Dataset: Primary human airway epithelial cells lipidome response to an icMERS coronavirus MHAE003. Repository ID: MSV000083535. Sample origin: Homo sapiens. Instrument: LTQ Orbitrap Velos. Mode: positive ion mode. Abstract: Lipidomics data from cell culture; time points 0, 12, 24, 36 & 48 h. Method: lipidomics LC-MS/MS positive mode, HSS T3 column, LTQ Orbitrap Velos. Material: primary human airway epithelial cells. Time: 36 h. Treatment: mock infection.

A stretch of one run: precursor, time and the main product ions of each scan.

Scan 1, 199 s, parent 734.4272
strong (>30%): 570.1260 571.0912
medium (5-30%): 652.1733 653.1254 699.5092 717.5386
weak (<5%): 569.1513 584.2360

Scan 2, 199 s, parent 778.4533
strong (>30%): 613.4666 614.1422 615.2023 696.1823 743.6207 761.5739
medium (5-30%): 269.2304 435.3703 531.9458 567.2874 691.5663 695.2117 697.2516 718.2050
weak (<5%): 215.1288 515.1111 532.7846 565.6013

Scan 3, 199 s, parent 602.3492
strong (>30%): 438.0902 520.0158 585.4355
medium (5-30%): 215.2114 355.9919 437.1508 439.1443 504.1938 521.1302 526.1770 528.4776 542.1122 567.4154 583.9049 584.7282 593.8977 594.5005
weak (<5%): 503.2101

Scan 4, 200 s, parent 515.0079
strong (>30%): 104.9923 186.9952 268.9983

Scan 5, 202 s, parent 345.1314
strong (>30%): 271.0941 345.1298
medium (5-30%): 123.0416 197.0780 213.0522 213.1086
weak (<5%): 104.9923 137.0574 155.0682 179.0673 181.0835 199.0370 271.1527

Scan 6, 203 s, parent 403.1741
strong (>30%): 271.0942 403.1702
medium (5-30%): 123.0417 137.0572 181.0834 195.0990 197.0573 197.0782 199.0365 211.0943 255.1199 329.1340
weak (<5%): 154.0390 183.0623 211.0727 213.0232 271.1487

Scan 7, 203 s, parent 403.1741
strong (>30%): 271.0982 329.1832
medium (5-30%): 123.0237 137.0598 181.1192 195.1071 197.0707 199.0986 211.0395 255.1261 343.2926 385.2927
weak (<5%): 183.0631 213.0657 269.2260 321.1084 345.0301 371.2946

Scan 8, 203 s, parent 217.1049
strong (>30%): 98.0892 113.0168 138.0887 155.1430 156.1960 172.1577 187.1205 199.1677
medium (5-30%): 95.1282 111.0624 123.1555 127.1580 156.9453 173.1377 200.0862
weak (<5%): 114.0258

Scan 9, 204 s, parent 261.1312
strong (>30%): 170.0775 184.1511 201.1631 226.1346 229.1540 243.2408 244.1673
medium (5-30%): 61.0736 117.1460 149.0895 151.1806 156.1948 171.0445 179.1785 215.2447 217.1328 231.1516 242.2662

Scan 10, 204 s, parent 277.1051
strong (>30%): 60.0643 214.2075 245.2331 259.1075 260.0936
medium (5-30%): 161.0919 174.1006 177.0183 179.1029 189.0924 202.0010 203.0141 213.1261 217.0891 218.0841 220.0933 231.2906 242.1730

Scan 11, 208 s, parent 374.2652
strong (>30%): 158.1851 357.1962
medium (5-30%): 174.1735 207.0389 213.1458 217.1927 228.1231 229.1379 286.2911 311.2054 314.0355 315.2944 329.3279 330.1830 338.3140 339.2218 342.2629 356.2196

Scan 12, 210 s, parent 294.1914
strong (>30%): 158.0980 174.1490
medium (5-30%): 100.8945 106.8988 121.1565 136.0619 140.1439 144.1558 148.9147 171.1939 177.9088 192.0124 263.1373 276.1218 276.1567 277.7707

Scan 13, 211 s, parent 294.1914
strong (>30%): 220.1703 276.2072
medium (5-30%): 101.1384 123.0652 128.0471 139.9382 162.1426 231.1364 232.1637 235.2021 250.1483 251.1224 262.1714 266.2453
weak (<5%): 158.0623 180.8007 204.1073 249.0255

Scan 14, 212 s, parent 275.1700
strong (>30%): 59.0586 257.1378 258.1081
medium (5-30%): 162.1133 211.2654 233.0952 240.2600
weak (<5%): 107.1031 147.1259 201.9008 230.1075

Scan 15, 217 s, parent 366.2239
strong (>30%): 123.1577 181.1558 303.1971 348.2830 349.3210
medium (5-30%): 152.9375 155.1478 212.0766 234.1324 268.1307 287.0191 310.9396 321.3514 323.2259 330.1266 331.2846 334.1787 335.2138

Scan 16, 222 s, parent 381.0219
strong (>30%): 363.0892
medium (5-30%): 290.8900 363.9882

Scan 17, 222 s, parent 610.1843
strong (>30%): 355.0696
medium (5-30%): 149.0448 167.0552 221.0840 239.0946 281.0508 285.0094 299.0615 344.9761 400.9846 415.0359 418.9948

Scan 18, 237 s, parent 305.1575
strong (>30%): 118.0939 132.1104 174.2026 287.2223
medium (5-30%): 146.1268 154.1342 156.1384 188.1031 213.1324 214.9630 216.2483 231.1537 242.1696 245.1122 247.2052 273.2072 288.2334 290.2209

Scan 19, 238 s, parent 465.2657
strong (>30%): 456.7940
medium (5-30%): 251.0865 447.3273 448.2728

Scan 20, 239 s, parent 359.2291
strong (>30%): 143.1255
medium (5-30%): 211.0897 255.1795 271.1862 285.1446 341.2808 342.3046
weak (<5%): 138.1080

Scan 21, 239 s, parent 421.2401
strong (>30%): 412.7082
medium (5-30%): 389.1731 403.2229 404.2754 413.3169

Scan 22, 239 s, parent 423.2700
strong (>30%): 223.1051

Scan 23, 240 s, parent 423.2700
strong (>30%): 223.0880 414.7650
medium (5-30%): 363.3587 391.2468 405.2893
weak (<5%): 393.2145 406.3426

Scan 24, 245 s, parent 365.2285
strong (>30%): 115.0753 140.1437 171.8316 177.9905 197.1999 267.8411 307.1145 307.1530 347.1712

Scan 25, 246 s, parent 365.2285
strong (>30%): 302.2465 307.2393 347.2833
medium (5-30%): 115.1454 123.0537 124.0846 170.1332 201.0705 233.1344 251.0534 252.2026 289.2607 291.2413 301.1801 305.2375 319.2347 329.3273 348.2444

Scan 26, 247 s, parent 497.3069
strong (>30%): 465.2465
medium (5-30%): 165.1812 195.0558 239.0950 271.1326 281.2017 315.1536 403.2982 421.3347 433.2672 437.3011 439.3475 465.9404 479.3182 488.1829 488.8596
weak (<5%): 227.1351 423.3315

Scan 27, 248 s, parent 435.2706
strong (>30%): 187.1112 287.1110 289.1413 329.2594 361.2816 377.3597 403.2593 417.2791 426.6881
medium (5-30%): 213.0995 227.2043 229.1344 269.1880 271.1966 285.2090 343.2529 387.2042 418.2330

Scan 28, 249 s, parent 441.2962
strong (>30%): 123.0419 140.1433 181.0833 187.1432 195.0987 235.0887 253.1079 295.1453 309.1284 309.1664 353.1951 367.1792 381.2224 383.2061
medium (5-30%): 106.9377 157.1858 211.0927 282.7826

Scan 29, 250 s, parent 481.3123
strong (>30%): 157.0182 265.1953 369.2477 387.1717 405.2699 423.3888 463.3265 464.3596 472.7542
medium (5-30%): 123.0741 215.1103 239.1148 295.2354 353.1895 421.3600 437.1452 438.4920 449.3641

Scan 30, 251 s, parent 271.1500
strong (>30%): 156.1383 163.0725 195.0987
medium (5-30%): 113.0597 271.1485
weak (<5%): 181.1779 197.0782 254.2309

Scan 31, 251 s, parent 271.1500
strong (>30%): 74.0318 156.1037 195.0820
medium (5-30%): 113.0098 171.0271 180.1910 181.1591 197.0212 239.1484 241.1330 253.2271 254.2480

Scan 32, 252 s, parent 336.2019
strong (>30%): 115.0775 123.0548 291.1539 301.0370 318.2319 319.2031
medium (5-30%): 101.1396 121.1510 141.0334 155.1242 169.0979 173.1158 201.0849 215.0549 243.1227 251.1626 255.2129 261.1656

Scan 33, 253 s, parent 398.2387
strong (>30%): 182.2309 295.2398 329.1847 363.2040 380.2759
medium (5-30%): 97.1179 265.2103 266.1744 267.1523 311.2715 325.2560 338.3304 353.0969 362.3603 366.3477 381.2894 389.0963 390.0157

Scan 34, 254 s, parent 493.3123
strong (>30%): 187.0989 239.0692 461.2427
medium (5-30%): 213.0827 239.7913 271.1773 277.2404 287.1625 345.1628 381.2786 399.2935 417.3212 419.3313 464.3155 475.3156 476.3386 481.7228
weak (<5%): 383.3847

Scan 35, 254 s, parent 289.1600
strong (>30%): 97.0651 140.1434 184.1690 188.1641 202.1799
medium (5-30%): 106.1436 115.0061 269.1800 285.7954

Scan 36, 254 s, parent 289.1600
strong (>30%): 271.1898 272.1134
medium (5-30%): 156.1189 157.0792 169.1960 184.2342 197.1677 202.1875 225.1635 229.1337 231.2029 233.0172 243.2357 244.1833 253.2152 254.2178 257.2578 261.0549

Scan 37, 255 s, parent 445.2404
strong (>30%): 181.0532 195.1018 253.1373 313.1743 371.2316
medium (5-30%): 122.9528 136.9806 183.0449 197.1530 237.1210 239.1155 255.1152 297.1945 311.1744 385.2277 427.2971 429.1245
weak (<5%): 353.2587

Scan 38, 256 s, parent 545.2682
strong (>30%): 239.1002 329.1567
medium (5-30%): 123.0415 137.0572 181.0835 183.0623 187.1441 195.0985 197.0784 207.0737 255.1202 281.1370 339.1749
weak (<5%): 223.0953 457.2387

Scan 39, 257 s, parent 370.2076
strong (>30%): 353.1523
medium (5-30%): 133.0278 177.0241 265.1090
weak (<5%): 89.0131 221.0846

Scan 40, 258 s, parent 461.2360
strong (>30%): 123.0417 181.0835 195.0990 255.1202
medium (5-30%): 137.0572 138.0654 183.0628 197.0784 213.1096 253.1410 269.1358 271.1517 313.1622 329.1602 329.1915 387.2285 401.2508 461.2337

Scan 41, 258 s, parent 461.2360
strong (>30%): 195.0807 255.1093 269.1370 329.1971 387.2488 401.2714
medium (5-30%): 123.0136 137.0048 181.0844 197.0493 209.0813 237.1166 253.1396 271.1585 313.1705 369.2164 429.2771 443.2724

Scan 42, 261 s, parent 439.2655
strong (>30%): 307.2310 363.2148 365.2652 379.2504 381.2110 421.2821
medium (5-30%): 140.0675 223.0515 239.1153 251.2045 266.9690 291.2372 351.1468 375.2795 392.3935 394.2292 403.3993 407.2537

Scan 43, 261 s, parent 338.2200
strong (>30%): 97.0646 140.1431 169.1730 173.0435 254.1125 254.3184
medium (5-30%): 92.0734 117.1377 181.1089 263.1309

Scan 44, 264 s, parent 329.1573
strong (>30%): 136.9880 255.1181
medium (5-30%): 123.0572 181.0700 183.0609 195.0678 197.0814 237.1164 239.0890 311.2180
weak (<5%): 138.0290

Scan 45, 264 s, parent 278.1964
strong (>30%): 123.0804 192.1586 251.1479

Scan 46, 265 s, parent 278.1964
strong (>30%): 215.0809
medium (5-30%): 181.0669 233.2300 260.1529 261.1896

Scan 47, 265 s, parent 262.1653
strong (>30%): 217.0708 227.1791 245.0821
medium (5-30%): 95.0513 96.9916 109.0786 111.1315 127.0573 139.0564 185.1314 199.1316 244.1088
weak (<5%): 113.0022 187.9081 209.1618 226.1557

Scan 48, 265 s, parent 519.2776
strong (>30%): 123.0417 181.0835 195.0991 239.1254 253.1411 255.1201 313.1624 387.2028
medium (5-30%): 137.0573 139.0729 183.0627 237.1461 311.1827 327.1779 371.2042 445.2417 459.2928 519.2725

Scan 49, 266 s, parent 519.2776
strong (>30%): 195.0738 253.0812 255.0886 313.1600 327.1525 387.2196 445.2498 459.3201
medium (5-30%): 181.0392 187.0676 237.1254 239.1410 267.1225 311.2105 371.2162 385.2898 487.3430 510.3144

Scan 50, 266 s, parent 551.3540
strong (>30%): 123.0417 137.0569 169.0857 181.0840 187.1437 195.0993 197.0784 211.0930 255.1203 269.1362 271.0948 329.1570 345.1280 495.2664 519.2491
medium (5-30%): 95.0859 123.0807 239.1243

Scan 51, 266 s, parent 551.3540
strong (>30%): 187.0885 215.1307 267.2107 329.1830 475.2481 477.2669 519.4254 533.3334 540.0532
medium (5-30%): 123.1334 271.1373 343.1249 345.1794 403.2678 419.2186 439.1045 493.4636 495.3465

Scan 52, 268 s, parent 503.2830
strong (>30%): 195.0990 253.1410 311.1827 503.2831
medium (5-30%): 133.0858 137.0572 139.0728 140.0808 181.0835 183.0628 197.1146 239.1253 255.1199 297.1674 313.1620 369.2241 371.2042 429.2457

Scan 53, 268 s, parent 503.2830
strong (>30%): 195.1303 253.1694 311.2142 369.2728 371.2594 429.3271 485.3541 486.3246
medium (5-30%): 133.0424 177.1028 181.0981 221.1549 239.1292 297.1852 309.1773 353.2701 397.3110 494.9264

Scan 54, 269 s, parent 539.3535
strong (>30%): 181.0619 215.0478 445.2653 463.2297 481.2548 522.1841
medium (5-30%): 123.0452 137.0391 157.0321 409.2424 411.3389 427.2757 429.2957 506.0836 507.3555 521.3365 530.5453

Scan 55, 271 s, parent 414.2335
strong (>30%): 397.2106
medium (5-30%): 132.9975 177.0132 221.0542 265.1343 309.1470 396.2771
weak (<5%): 382.2015

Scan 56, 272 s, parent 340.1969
strong (>30%): 250.2409 322.2220 323.2935
medium (5-30%): 99.0583 123.1439 140.0917 254.2172 256.2527 265.2805 266.2955 270.2881 280.2867 282.3403 289.2133 294.1761 295.2052 304.2649 308.2826

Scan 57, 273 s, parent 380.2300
strong (>30%): 317.2303 362.2264
medium (5-30%): 97.0363 99.1256 101.1270 113.1001 115.0323 123.0615 140.1482 141.0676 187.1744 299.2574 306.2376 335.2186 344.1985 345.2819 348.3113 363.2575

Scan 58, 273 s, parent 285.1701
strong (>30%): 239.2047 253.1612 267.2108
medium (5-30%): 123.0479 138.1327 140.1352 156.1181 166.9759 183.1220 184.1872 197.1128 211.1474 225.0629 227.1057 249.3135 266.2924 268.1740 270.2114

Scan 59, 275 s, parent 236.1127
strong (>30%): 138.1275 159.0650
medium (5-30%): 113.0597 207.1283
weak (<5%): 123.0800

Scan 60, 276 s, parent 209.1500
strong (>30%): 139.0726 209.1510
weak (<5%): 127.0725 135.0803 135.1168 149.0959 151.0753 163.1116 167.1066 191.1066

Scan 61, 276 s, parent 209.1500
strong (>30%): 139.0091 191.0830
medium (5-30%): 113.1211 134.9944 149.1051 151.0484 163.1159 167.0439
weak (<5%): 173.0472

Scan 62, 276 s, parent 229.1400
strong (>30%): 183.1582 211.1443
medium (5-30%): 74.1051 99.0901 123.1258 138.1557 141.1841 151.1275 155.1066 156.0761 169.0540 171.1096 193.1161 212.1879
weak (<5%): 165.1711 182.1061 184.1531 187.1870

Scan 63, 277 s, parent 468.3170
strong (>30%): 97.0648 99.0443 123.0802 140.1424 184.0733 468.3184
medium (5-30%): 95.8681 115.0750 134.1074 144.8331 157.0845 163.8553 209.1255 225.1905 335.1730 381.7801 407.4043 450.8401

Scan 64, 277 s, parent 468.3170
strong (>30%): 387.2938 405.2138 423.2855 450.3021
medium (5-30%): 123.0349 157.1110 215.1051 295.2080 329.2837 353.2560 369.3144 392.3492 404.3057 408.3274 422.4768 433.3033 439.4376 451.3015

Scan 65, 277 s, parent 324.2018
strong (>30%): 151.0728 165.0884 211.1301 255.1564
medium (5-30%): 140.1434 209.1146 233.1509
weak (<5%): 193.0836

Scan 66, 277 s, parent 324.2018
strong (>30%): 255.1212
medium (5-30%): 165.1245 193.0515 209.0165 211.1233 251.1896 265.1158 267.1644 279.1688 293.2357 307.2327
weak (<5%): 140.1133 233.1094 237.1360 254.2607

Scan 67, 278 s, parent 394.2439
strong (>30%): 376.2800 377.2351
medium (5-30%): 88.1152 99.1111 113.0509 123.0708 125.1071 157.0709 209.1382 313.3065 331.2000 334.3329 359.3168 362.3971
weak (<5%): 101.0592 111.0802 115.0820 295.1277

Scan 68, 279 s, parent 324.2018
strong (>30%): 306.2950
medium (5-30%): 138.9215 140.1271 166.0258 179.2135 251.1312 255.2017 265.1162 266.2513 268.2691 277.2738 279.1475 288.2644 289.1238 292.0681 296.3650 307.2830 309.3595

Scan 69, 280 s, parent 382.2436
strong (>30%): 140.0700 141.0144 364.3002 365.3058
medium (5-30%): 96.9479 99.0608 101.0441 113.0761 115.1168 123.1226 125.0226 165.0892 185.0885 283.2080 308.3026 319.2208 324.3120 347.2494

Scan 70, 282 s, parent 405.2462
strong (>30%): 331.2730 342.2887 387.2898 388.2642
medium (5-30%): 195.2345 197.1424 237.1680 257.1477 273.1447 284.3164 324.1952 341.3102 345.3071 347.2527 359.3966 360.3024 370.3036 373.4538

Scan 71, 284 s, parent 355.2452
strong (>30%): 195.1389 241.1725 285.1697
medium (5-30%): 165.1218 277.1969 323.2509 337.3029
weak (<5%): 309.2580

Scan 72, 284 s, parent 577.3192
strong (>30%): 253.1751 311.2089 313.2233 371.2892 385.2838 445.3175 503.3858
medium (5-30%): 181.0827 195.1509 239.1771 255.1682 297.1945 325.2394 369.3367 429.3326 443.3526 517.4369 545.3466

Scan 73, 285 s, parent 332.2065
strong (>30%): 269.1464 287.1544 314.2230 315.1957
medium (5-30%): 169.0847 211.1289 227.0937 229.1274 251.1893 297.1678
weak (<5%): 123.0975 209.1739 255.1980 300.1033

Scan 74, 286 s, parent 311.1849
strong (>30%): 253.1530 293.2219
medium (5-30%): 111.1152 123.1429 139.1258 140.1123 153.1274 181.2219 193.0957 211.2137 237.2974 251.1324 255.1079 265.2856 275.2164 279.1948 283.2358 294.2466
